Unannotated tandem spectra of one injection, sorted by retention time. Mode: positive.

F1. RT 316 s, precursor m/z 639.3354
{"peaks": [[639.329, 100], [451.229, 45], [331.186, 32], [581.253, 27], [637.395, 27], [636.389, 25], [637.383, 24], [286.210, 23], [307.169, 22], [563.249, 21], [139.112, 21], [163.024, 21], [137.044, 20], [153.129, 20]]}

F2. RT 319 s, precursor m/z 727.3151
{"peaks": [[727.318, 100], [411.234, 91], [337.107, 57], [171.117, 51], [412.235, 41], [413.230, 40], [725.401, 34], [211.093, 29], [361.229, 29], [427.211, 28], [338.109, 27], [371.224, 27], [251.100, 27], [416.059, 26]]}

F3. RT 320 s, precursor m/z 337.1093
{"peaks": [[337.105, 100], [105.032, 29], [160.990, 15], [147.983, 11], [125.049, 9], [267.070, 8], [159.112, 8], [137.061, 8], [107.055, 7], [180.006, 7], [225.114, 7], [107.036, 7], [107.084, 7], [146.103, 7]]}

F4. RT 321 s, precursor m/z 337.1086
{"peaks": [[337.105, 100], [105.034, 32], [179.005, 14], [188.140, 11], [104.060, 10], [95.050, 9], [160.993, 9], [260.151, 9], [150.064, 9], [123.049, 9], [202.022, 9], [335.181, 9], [108.053, 8], [143.040, 8]]}

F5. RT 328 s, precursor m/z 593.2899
{"peaks": [[211.076, 100], [559.290, 94], [223.075, 88], [247.110, 71], [239.068, 62], [279.137, 61], [337.105, 59], [220.089, 59], [224.084, 55], [295.134, 53], [409.215, 53], [395.198, 51], [235.111, 50], [237.092, 49]]}

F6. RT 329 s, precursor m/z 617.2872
{"peaks": [[617.287, 100], [615.301, 8], [307.154, 6], [615.350, 6], [415.231, 6], [429.221, 6], [63.926, 5], [289.093, 5], [381.204, 5], [615.252, 5], [280.008, 5], [131.091, 4], [133.103, 4], [311.142, 4]]}

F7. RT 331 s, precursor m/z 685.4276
{"peaks": [[685.429, 100], [683.389, 23], [337.103, 20], [149.060, 19], [279.147, 19], [147.120, 17], [189.129, 17], [137.093, 16], [495.266, 16], [243.176, 15], [87.932, 13], [155.091, 13], [421.315, 13], [571.311, 13]]}

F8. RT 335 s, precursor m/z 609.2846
{"peaks": [[573.259, 100], [213.060, 46], [591.263, 46], [331.187, 43], [157.064, 40], [592.271, 35], [184.074, 34], [211.074, 32], [163.116, 30], [260.122, 29], [323.124, 29], [170.077, 26], [236.091, 25], [316.103, 25]]}

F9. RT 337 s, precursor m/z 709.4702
{"peaks": [[709.469, 100], [267.109, 8], [691.377, 8], [209.113, 7], [213.124, 7], [399.248, 7], [493.269, 6], [77.051, 6], [195.123, 6], [121.109, 6], [239.093, 6], [397.153, 6], [706.440, 6], [323.192, 6]]}

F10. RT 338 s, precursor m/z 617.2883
{"peaks": [[617.287, 100], [614.350, 5], [275.160, 4], [417.214, 4], [551.340, 4], [125.118, 3], [209.049, 3], [305.245, 3], [456.689, 3], [533.065, 3], [245.117, 3], [215.111, 3], [615.278, 3], [307.152, 3]]}

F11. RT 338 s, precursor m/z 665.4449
{"peaks": [[665.440, 100], [663.387, 9], [123.115, 7], [662.426, 7], [447.275, 7], [333.167, 7], [663.325, 5], [268.131, 5], [359.183, 5], [184.070, 5], [333.200, 5], [367.256, 5], [90.948, 5], [105.074, 5]]}

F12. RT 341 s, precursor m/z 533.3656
{"peaks": [[533.368, 100], [531.363, 15], [531.335, 8], [531.343, 8], [347.218, 7], [187.119, 6], [496.290, 6], [531.277, 6], [147.829, 5], [157.087, 5], [488.348, 5], [121.102, 5], [223.095, 5], [493.861, 5]]}

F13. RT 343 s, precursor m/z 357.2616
{"peaks": [[357.261, 100], [105.030, 21], [91.057, 21], [293.241, 13], [257.110, 11], [175.112, 10], [107.053, 9], [294.185, 9], [318.101, 9], [335.221, 9], [173.113, 8], [111.040, 8], [265.276, 8], [294.209, 8]]}

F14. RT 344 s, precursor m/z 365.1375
{"peaks": [[365.139, 100], [105.034, 17], [131.043, 10], [94.049, 9], [197.134, 9], [135.960, 9], [123.053, 9], [119.136, 8], [107.084, 8], [219.136, 8], [99.044, 8], [156.089, 8], [309.159, 8], [161.987, 7]]}

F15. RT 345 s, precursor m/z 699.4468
{"peaks": [[699.441, 100], [361.199, 37], [361.239, 30], [184.077, 28], [365.135, 27], [697.413, 21], [513.359, 19], [249.152, 18], [203.067, 17], [511.350, 15], [678.931, 15], [107.087, 14], [358.203, 14], [696.430, 14]]}

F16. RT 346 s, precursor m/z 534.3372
{"peaks": [[534.341, 100], [531.361, 31], [165.093, 25], [277.138, 18], [532.373, 16], [267.117, 14], [419.244, 14], [163.075, 13], [309.205, 13], [113.886, 13], [359.228, 13], [134.072, 13], [134.106, 13], [335.220, 13]]}

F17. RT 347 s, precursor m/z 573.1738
{"peaks": [[573.174, 100], [233.077, 7], [451.135, 4], [234.084, 3], [291.201, 3], [222.066, 3], [381.091, 3], [133.102, 3], [291.157, 3], [195.118, 3], [365.135, 3], [251.141, 3], [571.297, 3], [536.320, 2]]}

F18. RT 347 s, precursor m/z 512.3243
{"peaks": [[512.322, 100], [509.327, 34], [510.323, 21], [111.084, 19], [184.075, 16], [164.118, 15], [261.117, 12], [326.138, 11], [164.816, 10], [135.115, 10], [209.187, 10], [251.207, 10], [391.215, 10], [359.298, 10]]}

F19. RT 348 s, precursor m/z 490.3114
{"peaks": [[490.311, 100], [124.074, 13], [487.307, 11], [327.198, 10], [488.314, 9], [260.135, 8], [335.727, 8], [349.690, 8], [445.300, 8], [169.136, 8], [101.063, 7], [433.898, 7], [453.351, 7], [64.047, 7]]}

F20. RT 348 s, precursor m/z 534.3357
{"peaks": [[534.339, 100], [532.372, 17], [531.355, 15], [209.116, 10], [515.409, 10], [347.219, 8], [514.344, 7], [183.105, 7], [111.090, 7], [531.277, 7], [532.307, 7], [227.125, 7], [433.297, 7], [247.205, 7]]}

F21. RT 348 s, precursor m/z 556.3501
{"peaks": [[556.351, 100], [553.367, 15], [315.194, 15], [295.205, 14], [199.099, 12], [381.285, 12], [397.217, 12], [169.087, 11], [381.720, 11], [171.104, 11], [161.140, 11], [265.117, 10], [123.115, 10], [414.729, 10]]}

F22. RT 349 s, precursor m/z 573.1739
{"peaks": [[573.173, 100], [571.332, 11], [163.154, 10], [317.208, 8], [207.100, 7], [381.093, 7], [214.094, 6], [237.115, 6], [288.118, 6], [389.228, 6], [109.099, 6], [233.076, 6], [515.242, 6], [331.179, 5]]}

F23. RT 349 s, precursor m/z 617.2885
{"peaks": [[617.287, 100], [615.400, 12], [615.341, 12], [135.084, 10], [320.222, 10], [109.066, 8], [209.130, 7], [314.197, 7], [157.097, 7], [217.110, 7], [420.251, 7], [119.089, 7], [125.099, 7], [613.701, 7]]}

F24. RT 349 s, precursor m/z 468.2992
{"peaks": [[468.297, 100], [466.320, 14], [466.277, 9], [295.072, 8], [378.735, 8], [172.139, 8], [191.120, 8], [465.327, 8], [229.175, 7], [227.058, 7], [133.084, 7], [214.944, 7], [151.118, 7], [189.096, 7]]}

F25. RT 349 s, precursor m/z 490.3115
{"peaks": [[490.312, 100], [349.226, 8], [470.333, 8], [487.315, 7], [393.204, 7], [317.209, 6], [167.107, 5], [157.110, 5], [487.413, 5], [335.212, 5], [453.336, 5], [455.318, 5], [473.337, 5], [188.148, 5]]}

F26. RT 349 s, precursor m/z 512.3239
{"peaks": [[512.325, 100], [510.329, 12], [317.206, 11], [184.071, 9], [155.107, 8], [177.115, 8], [510.338, 8], [227.121, 8], [302.262, 7], [293.208, 7], [267.153, 7], [135.138, 7], [133.100, 6], [211.099, 6]]}

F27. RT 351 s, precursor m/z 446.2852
{"peaks": [[446.287, 100], [135.114, 9], [227.072, 9], [170.107, 8], [383.326, 8], [442.447, 8], [110.071, 8], [111.075, 8], [177.110, 8], [247.174, 8], [253.216, 8], [107.086, 8], [124.046, 8], [303.189, 8]]}

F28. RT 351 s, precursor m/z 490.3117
{"peaks": [[490.311, 100], [453.355, 15], [475.249, 9], [317.206, 8], [163.068, 8], [215.201, 8], [149.068, 7], [135.121, 6], [236.111, 6], [236.974, 6], [286.177, 6], [488.355, 6], [127.083, 6], [185.089, 6]]}

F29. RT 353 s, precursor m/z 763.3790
{"peaks": [[421.233, 100], [321.142, 28], [422.234, 23], [365.134, 17], [146.982, 14], [221.055, 11], [423.247, 7], [171.117, 6], [366.137, 5], [205.123, 5], [761.460, 5], [203.049, 5], [323.147, 4], [693.462, 4]]}

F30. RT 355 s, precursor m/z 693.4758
{"peaks": [[693.476, 100], [365.136, 9], [184.075, 7], [349.148, 5], [105.032, 4], [367.158, 4], [368.144, 4], [350.200, 3], [125.058, 3], [691.451, 3], [335.163, 3], [353.138, 3], [505.288, 3], [291.157, 3]]}

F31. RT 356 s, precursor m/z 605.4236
{"peaks": [[605.421, 100], [365.137, 18], [366.135, 4], [253.160, 3], [261.112, 3], [163.071, 3], [119.084, 3], [603.407, 3], [111.044, 3], [409.987, 2], [177.131, 2], [366.193, 2], [266.141, 2], [218.110, 2]]}

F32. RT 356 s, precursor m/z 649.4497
{"peaks": [[649.448, 100], [365.135, 11], [366.139, 6], [307.147, 4], [647.437, 4], [367.136, 3], [184.068, 3], [647.386, 2], [235.137, 2], [349.135, 2], [366.174, 2], [263.184, 2], [321.236, 2], [186.097, 2]]}

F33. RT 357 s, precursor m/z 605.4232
{"peaks": [[605.423, 100], [365.133, 22], [366.135, 7], [603.404, 5], [263.141, 4], [267.159, 3], [589.374, 3], [261.106, 3], [199.874, 2], [262.146, 2], [401.129, 2], [91.051, 2], [121.104, 2], [226.808, 2]]}

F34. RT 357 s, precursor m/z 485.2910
{"peaks": [[485.287, 100], [313.272, 21], [483.337, 11], [171.104, 9], [305.167, 8], [230.951, 7], [483.228, 6], [109.112, 6], [203.142, 6], [97.098, 6], [483.308, 6], [190.117, 6], [169.086, 6], [187.156, 6]]}

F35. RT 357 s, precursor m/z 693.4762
{"peaks": [[693.476, 100], [365.134, 9], [184.072, 8], [366.140, 8], [691.401, 7], [374.200, 6], [115.055, 6], [690.422, 5], [679.416, 5], [199.149, 5], [401.264, 5], [249.194, 4], [505.304, 4], [167.103, 4]]}

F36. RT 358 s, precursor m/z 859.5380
{"peaks": [[859.537, 100], [773.425, 7], [774.427, 3], [523.256, 3], [333.164, 3], [419.218, 2], [365.128, 2], [308.226, 2], [287.149, 2], [243.121, 2], [596.328, 2], [335.195, 2], [261.088, 2], [259.158, 2]]}

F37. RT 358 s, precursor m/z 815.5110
{"peaks": [[815.509, 100], [729.402, 10], [730.403, 3], [502.368, 3], [813.479, 3], [273.126, 3], [331.173, 3], [479.243, 3], [155.071, 2], [523.291, 2], [287.145, 2], [551.307, 2], [443.204, 2], [419.154, 2]]}

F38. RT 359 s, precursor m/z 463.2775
{"peaks": [[463.276, 100], [461.287, 13], [461.329, 11], [339.246, 7], [337.255, 7], [419.226, 6], [263.171, 6], [446.311, 6], [443.685, 5], [209.147, 5], [400.211, 5], [169.104, 5], [225.119, 5], [460.267, 5]]}

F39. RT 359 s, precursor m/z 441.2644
{"peaks": [[441.264, 100], [271.150, 7], [439.315, 5], [438.244, 5], [171.064, 5], [184.079, 5], [295.246, 5], [383.298, 5], [158.977, 5], [183.102, 5], [260.205, 4], [439.272, 4], [175.149, 4], [246.090, 4]]}

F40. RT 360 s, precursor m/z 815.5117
{"peaks": [[815.512, 100], [729.405, 6], [730.411, 5], [287.144, 3], [155.066, 2], [391.191, 2], [200.102, 2], [551.299, 2], [199.096, 2], [170.087, 2], [243.122, 2], [215.087, 2], [463.246, 2], [303.139, 2]]}

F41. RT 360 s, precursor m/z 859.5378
{"peaks": [[859.536, 100], [773.427, 7], [111.044, 7], [299.164, 6], [185.074, 6], [595.348, 5], [352.226, 5], [857.574, 5], [257.137, 4], [523.269, 4], [267.170, 4], [91.055, 4], [355.225, 4], [184.073, 4]]}

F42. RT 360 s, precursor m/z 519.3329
{"peaks": [[517.371, 100], [519.332, 89], [227.129, 9], [517.310, 7], [516.384, 4]]}

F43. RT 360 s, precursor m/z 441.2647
{"peaks": [[441.267, 100], [371.154, 21], [312.110, 18], [238.178, 16], [101.063, 16], [269.197, 16], [305.213, 16], [248.130, 16], [251.185, 16], [257.157, 16], [176.827, 15], [293.223, 15], [339.124, 15], [227.963, 15]]}

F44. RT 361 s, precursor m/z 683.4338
{"peaks": [[683.434, 100], [597.319, 4], [681.428, 3], [243.122, 3], [419.226, 2], [199.097, 2], [287.147, 2], [598.326, 2], [214.117, 2], [435.219, 2], [184.071, 2], [216.090, 2], [230.116, 2], [215.090, 2]]}

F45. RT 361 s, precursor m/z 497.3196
{"peaks": [[497.319, 100], [301.145, 4], [495.332, 3], [221.139, 3], [494.315, 3], [349.220, 3], [479.325, 2], [305.071, 2], [459.238, 2], [157.102, 2], [102.068, 2], [165.135, 2], [494.373, 2], [298.188, 2]]}

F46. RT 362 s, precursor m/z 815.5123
{"peaks": [[815.511, 100], [729.392, 8], [473.287, 4], [403.295, 4], [206.109, 4], [184.078, 4], [419.230, 3], [267.187, 3], [116.898, 3], [241.158, 3], [271.152, 3], [690.365, 3], [164.882, 3], [551.301, 3]]}

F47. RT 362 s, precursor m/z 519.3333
{"peaks": [[519.332, 100], [517.369, 37], [227.125, 5], [517.312, 4], [481.357, 2], [146.103, 1], [365.133, 1], [183.949, 1], [377.199, 1], [188.110, 1], [102.067, 1], [133.098, 1], [191.180, 1], [517.259, 1]]}

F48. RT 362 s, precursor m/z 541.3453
{"peaks": [[541.344, 100], [539.357, 9], [261.108, 4], [177.111, 4], [538.360, 3], [265.141, 3], [267.153, 2], [179.107, 2], [197.114, 2], [188.107, 2], [201.197, 2], [107.090, 2], [464.306, 2], [371.226, 2]]}

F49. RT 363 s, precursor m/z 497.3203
{"peaks": [[497.319, 100], [495.317, 4], [495.355, 3], [151.112, 2], [177.111, 2], [481.330, 2], [187.145, 2], [202.177, 2], [435.326, 2], [493.136, 2], [168.113, 2], [439.317, 2], [221.078, 2], [221.142, 2]]}

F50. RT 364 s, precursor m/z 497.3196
{"peaks": [[497.319, 100], [495.358, 3], [145.101, 2], [495.328, 2], [219.136, 2], [494.324, 2], [494.806, 2], [231.123, 2], [217.168, 1], [289.165, 1], [334.289, 1], [361.232, 1], [362.215, 1], [401.261, 1]]}

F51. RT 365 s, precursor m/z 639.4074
{"peaks": [[639.408, 100], [184.073, 13], [553.297, 5], [199.092, 4], [127.037, 4], [125.000, 2], [171.064, 2], [391.192, 2], [287.145, 2], [365.137, 2], [155.069, 2], [243.119, 2], [555.292, 1], [607.889, 1]]}

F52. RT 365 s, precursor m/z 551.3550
{"peaks": [[551.355, 100], [465.243, 11], [466.249, 3], [215.088, 3], [127.038, 3], [287.142, 3], [139.075, 3], [199.094, 2], [155.065, 2], [111.039, 2], [425.217, 2], [200.099, 2], [548.364, 2], [171.060, 2]]}

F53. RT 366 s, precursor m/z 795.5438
{"peaks": [[795.543, 100], [793.516, 2], [537.382, 2], [231.143, 1], [197.123, 1], [251.132, 1], [792.479, 1], [508.376, 1], [617.407, 1], [789.073, 1], [793.436, 1], [217.079, 1], [253.250, 1], [125.006, 1]]}

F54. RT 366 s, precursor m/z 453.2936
{"peaks": [[453.293, 100], [451.291, 4], [450.442, 2], [177.121, 2], [220.091, 2], [97.114, 1], [210.118, 1], [341.194, 1], [431.465, 1], [315.272, 1], [133.084, 1], [332.158, 1], [147.119, 1], [218.092, 1]]}

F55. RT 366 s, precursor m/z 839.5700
{"peaks": [[839.569, 100], [837.542, 2], [521.316, 2], [286.986, 1], [371.156, 1], [471.264, 1], [837.454, 1], [173.094, 1], [209.119, 1], [531.261, 1], [115.054, 1], [651.334, 1], [147.075, 1], [257.147, 1]]}

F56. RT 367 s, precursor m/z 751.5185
{"peaks": [[751.518, 100], [749.496, 3], [184.077, 2], [287.136, 1], [683.418, 1], [179.106, 1], [749.414, 1], [427.221, 1], [465.284, 1], [433.293, 1], [609.353, 1], [631.443, 1], [632.426, 1], [749.371, 1]]}

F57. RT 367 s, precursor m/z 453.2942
{"peaks": [[453.294, 100], [264.266, 3], [451.301, 3], [109.108, 2], [111.067, 2], [438.382, 2], [409.831, 2], [122.106, 2], [182.083, 2], [393.224, 2], [166.095, 2], [233.211, 2], [263.030, 2], [435.307, 2]]}

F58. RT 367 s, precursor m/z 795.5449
{"peaks": [[795.545, 100], [249.109, 1], [337.241, 1], [248.097, 1], [464.263, 1], [287.145, 1], [463.270, 1], [693.070, 1], [675.457, 1], [793.463, 1], [121.122, 1], [540.279, 1], [585.353, 1], [793.520, 1]]}

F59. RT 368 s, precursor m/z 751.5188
{"peaks": [[751.518, 100], [749.503, 2], [341.214, 1], [631.445, 1], [277.150, 1], [637.384, 1], [227.127, 1], [435.208, 1], [747.435, 1], [683.435, 1], [749.441, 1], [163.113, 1], [191.078, 1], [721.541, 1]]}

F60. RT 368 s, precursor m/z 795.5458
{"peaks": [[795.544, 100], [209.125, 1], [187.111, 1], [179.103, 1], [178.096, 1], [517.257, 1], [481.753, 1], [525.129, 1], [620.406, 1], [201.099, 1], [185.119, 1], [541.856, 1], [539.276, 1], [793.536, 1]]}

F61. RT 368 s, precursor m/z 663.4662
{"peaks": [[663.465, 100], [184.074, 30], [661.448, 4], [365.137, 4], [125.001, 4], [366.141, 2], [185.078, 2], [109.063, 1], [183.997, 1], [166.060, 1], [661.330, 1], [203.186, 1], [161.099, 1]]}

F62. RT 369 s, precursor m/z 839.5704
{"peaks": [[839.570, 100], [837.562, 2], [245.133, 2], [549.330, 2], [837.551, 2], [689.419, 1], [677.061, 1], [837.462, 1], [72.961, 1], [344.835, 1], [267.168, 1], [372.188, 1], [443.255, 1], [473.288, 1]]}

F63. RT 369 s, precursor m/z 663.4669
{"peaks": [[663.467, 100], [184.074, 16], [124.999, 3], [661.448, 2], [365.134, 1], [185.075, 1], [661.316, 1], [535.318, 1], [243.120, 1], [436.336, 1], [319.225, 1], [371.171, 1], [497.301, 1], [419.045, 1]]}

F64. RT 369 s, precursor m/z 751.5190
{"peaks": [[751.519, 100], [749.510, 1], [749.450, 1], [123.082, 1], [747.008, 1], [748.463, 1], [537.334, 1], [661.433, 1]]}

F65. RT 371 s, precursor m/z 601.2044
{"peaks": [[601.204, 100], [233.078, 32], [381.092, 27], [479.165, 14], [480.166, 9], [382.098, 8], [261.112, 5], [105.035, 5], [234.088, 4], [599.410, 4], [199.147, 4], [599.298, 4], [421.129, 3], [481.157, 3]]}

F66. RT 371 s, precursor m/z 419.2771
{"peaks": [[419.278, 100], [333.172, 18], [417.243, 18], [293.142, 11], [292.131, 10], [266.164, 10], [119.004, 10], [184.074, 10], [131.068, 9], [107.084, 8], [196.091, 8], [237.022, 8], [119.083, 8], [301.242, 8]]}

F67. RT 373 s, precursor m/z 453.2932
{"peaks": [[453.293, 100], [313.179, 1], [156.963, 1], [438.290, 1], [112.908, 1], [277.156, 1], [450.277, 1], [118.856, 1], [121.108, 1], [127.078, 1], [450.301, 1], [233.205, 1], [409.327, 1], [102.069, 1]]}

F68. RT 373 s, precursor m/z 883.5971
{"peaks": [[883.596, 100], [224.079, 2], [880.512, 2], [165.089, 1], [137.133, 1], [219.059, 1], [556.562, 1], [613.237, 1], [615.346, 1], [386.263, 1], [158.093, 1], [156.062, 1], [453.336, 1], [566.240, 1]]}

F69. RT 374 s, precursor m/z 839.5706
{"peaks": [[839.569, 100], [836.560, 1], [339.186, 1], [837.562, 1], [564.311, 1], [837.550, 1], [121.101, 1], [366.126, 1], [551.316, 1], [711.503, 1], [467.379, 1], [161.143, 1], [465.245, 1], [582.263, 1]]}

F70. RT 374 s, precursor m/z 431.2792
{"peaks": [[431.280, 100], [429.314, 6], [311.289, 4], [411.359, 3], [428.276, 3], [428.763, 3], [137.100, 2], [149.128, 2], [422.376, 2], [185.165, 2], [187.157, 2], [273.142, 2], [321.108, 2], [201.169, 2]]}

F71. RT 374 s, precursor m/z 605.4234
{"peaks": [[605.422, 100], [332.224, 2], [337.106, 2], [175.109, 2], [565.354, 2], [477.245, 2], [603.385, 2], [131.079, 2], [333.158, 2], [206.115, 2], [133.064, 2], [541.332, 2], [80.912, 2], [211.142, 2]]}

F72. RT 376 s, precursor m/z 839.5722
{"peaks": [[839.570, 100], [184.086, 2], [449.240, 2], [541.314, 2], [837.412, 2], [837.529, 2], [383.203, 2], [482.311, 2], [715.361, 2], [836.535, 2], [199.095, 2], [707.509, 2], [169.091, 2], [297.186, 2]]}

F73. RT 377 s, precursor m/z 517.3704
{"peaks": [[517.371, 100], [515.368, 2], [118.088, 2], [164.982, 2], [235.283, 2], [424.197, 2], [308.195, 2], [135.087, 2], [122.111, 2], [494.426, 1], [171.885, 1], [159.044, 1], [442.208, 1], [125.097, 1]]}

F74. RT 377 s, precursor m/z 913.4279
{"peaks": [[913.429, 100], [911.406, 9], [911.528, 6], [133.104, 6], [260.148, 6], [679.411, 6], [384.202, 6], [142.076, 5], [344.004, 5], [470.276, 5], [910.424, 5], [281.236, 5], [125.097, 5], [198.987, 5]]}

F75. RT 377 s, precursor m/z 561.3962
{"peaks": [[561.398, 100], [321.245, 17], [465.240, 10], [189.162, 9], [161.100, 8], [105.068, 8], [559.368, 7], [203.075, 7], [261.108, 7], [174.141, 7], [543.082, 7], [224.112, 7], [389.478, 7], [463.265, 7]]}

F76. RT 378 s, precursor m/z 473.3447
{"peaks": [[473.345, 100], [120.017, 2], [105.074, 2], [129.072, 2], [438.282, 2], [470.950, 2], [334.784, 2], [378.780, 2], [107.086, 1], [157.104, 1], [119.085, 1], [177.091, 1], [215.819, 1], [107.941, 1]]}

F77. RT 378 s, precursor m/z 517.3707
{"peaks": [[517.371, 100], [159.120, 9], [203.078, 7], [149.138, 7], [143.000, 7], [313.196, 7], [331.220, 7], [313.330, 7], [227.125, 6], [460.342, 6], [121.060, 6], [259.116, 6], [151.116, 6], [175.157, 6]]}

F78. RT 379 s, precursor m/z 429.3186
{"peaks": [[429.319, 100], [311.292, 3], [203.143, 2], [117.070, 2], [280.876, 2], [289.124, 2], [349.094, 2], [267.948, 2], [297.187, 2], [275.065, 2], [277.116, 2], [68.051, 2], [117.038, 2], [119.086, 2]]}

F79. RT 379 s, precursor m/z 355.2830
{"peaks": [[355.284, 100], [220.138, 11], [298.927, 9], [137.823, 9], [353.350, 8], [153.014, 8], [108.993, 8], [146.096, 8], [95.083, 8], [175.115, 8], [178.000, 8], [236.255, 8], [183.093, 7], [117.068, 7]]}

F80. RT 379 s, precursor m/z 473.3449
{"peaks": [[473.346, 100], [457.289, 12], [207.056, 6], [129.068, 6], [191.147, 6], [229.196, 6], [109.102, 6], [240.134, 5], [105.033, 5], [173.032, 5], [345.248, 5], [130.997, 5], [217.168, 5], [301.214, 5]]}

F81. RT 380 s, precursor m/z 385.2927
{"peaks": [[385.291, 100], [110.977, 5], [147.080, 4], [213.129, 4], [114.852, 4], [289.172, 4], [149.011, 4], [140.983, 4], [165.125, 3], [224.047, 3], [329.132, 3], [108.092, 3], [366.250, 3], [308.195, 3]]}

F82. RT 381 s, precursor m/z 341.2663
{"peaks": [[341.262, 100], [105.033, 39], [107.088, 13], [230.127, 13], [298.907, 12], [234.970, 12], [175.083, 11], [89.126, 10], [105.066, 10], [215.154, 10], [327.147, 9], [213.085, 9], [301.152, 9], [145.023, 8]]}

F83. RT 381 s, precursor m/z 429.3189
{"peaks": [[429.317, 100], [142.076, 16], [146.979, 10], [199.874, 10], [193.200, 9], [197.137, 9], [183.112, 9], [148.933, 9], [174.127, 9], [103.044, 8], [227.183, 8], [241.195, 8], [369.213, 8], [107.088, 8]]}

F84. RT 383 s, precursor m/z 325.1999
{"peaks": [[325.197, 100], [269.137, 23], [263.998, 15], [174.140, 13], [251.081, 13], [228.976, 12], [269.170, 11], [122.104, 11], [191.970, 10], [279.226, 10], [279.163, 10], [107.044, 10], [196.116, 9], [161.135, 9]]}

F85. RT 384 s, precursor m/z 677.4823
{"peaks": [[677.483, 100], [325.202, 10], [675.441, 8], [365.131, 7], [523.334, 7], [376.254, 7], [265.141, 6], [184.075, 6], [361.195, 5], [493.321, 5], [375.253, 5], [661.413, 5], [369.125, 4], [412.326, 4]]}

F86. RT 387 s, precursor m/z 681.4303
{"peaks": [[681.434, 100], [678.477, 57], [679.422, 51], [239.182, 37], [351.245, 36], [677.479, 33], [679.475, 33], [677.491, 31], [184.080, 30], [303.178, 29], [227.121, 26], [211.091, 22], [134.112, 21], [295.728, 20]]}

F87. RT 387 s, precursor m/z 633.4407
{"peaks": [[633.442, 100], [631.433, 16], [266.167, 12], [631.386, 11], [247.136, 9], [215.151, 8], [173.094, 8], [375.258, 8], [219.086, 7], [136.143, 7], [234.933, 7], [614.858, 7], [201.079, 7], [319.203, 7]]}

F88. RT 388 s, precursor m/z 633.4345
{"peaks": [[633.439, 100], [631.418, 17], [630.399, 8], [576.416, 6], [317.169, 5], [319.188, 5], [229.193, 5], [207.056, 5], [249.119, 5], [301.180, 5], [617.417, 5], [355.286, 5], [209.114, 5], [379.315, 5]]}

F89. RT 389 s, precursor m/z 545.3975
{"peaks": [[545.395, 100], [249.105, 16], [187.146, 15], [137.142, 12], [217.158, 11], [93.077, 11], [126.065, 11], [543.345, 11], [175.120, 11], [363.257, 11], [367.362, 11], [405.254, 11], [135.084, 11], [205.129, 11]]}

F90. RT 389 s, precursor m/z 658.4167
{"peaks": [[658.411, 100], [656.426, 21], [623.449, 19], [473.363, 14], [655.449, 14], [656.419, 12], [365.133, 12], [333.245, 12], [149.095, 11], [191.105, 11], [366.142, 10], [313.249, 10], [483.301, 10], [489.304, 9]]}

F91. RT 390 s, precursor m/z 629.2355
{"peaks": [[629.235, 100], [261.107, 79], [159.117, 43], [107.084, 42], [267.169, 28], [317.175, 28], [627.430, 28], [259.184, 28], [105.071, 27], [513.386, 27], [507.212, 25], [409.128, 24], [513.360, 23], [573.385, 22]]}

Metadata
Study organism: Homo sapiens
Mass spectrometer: maXis
Study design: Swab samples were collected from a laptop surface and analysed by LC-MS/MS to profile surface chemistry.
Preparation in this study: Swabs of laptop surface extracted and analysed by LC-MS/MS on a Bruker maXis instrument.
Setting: laptop surface
Material: laptop surface swab
Title: laptop v3
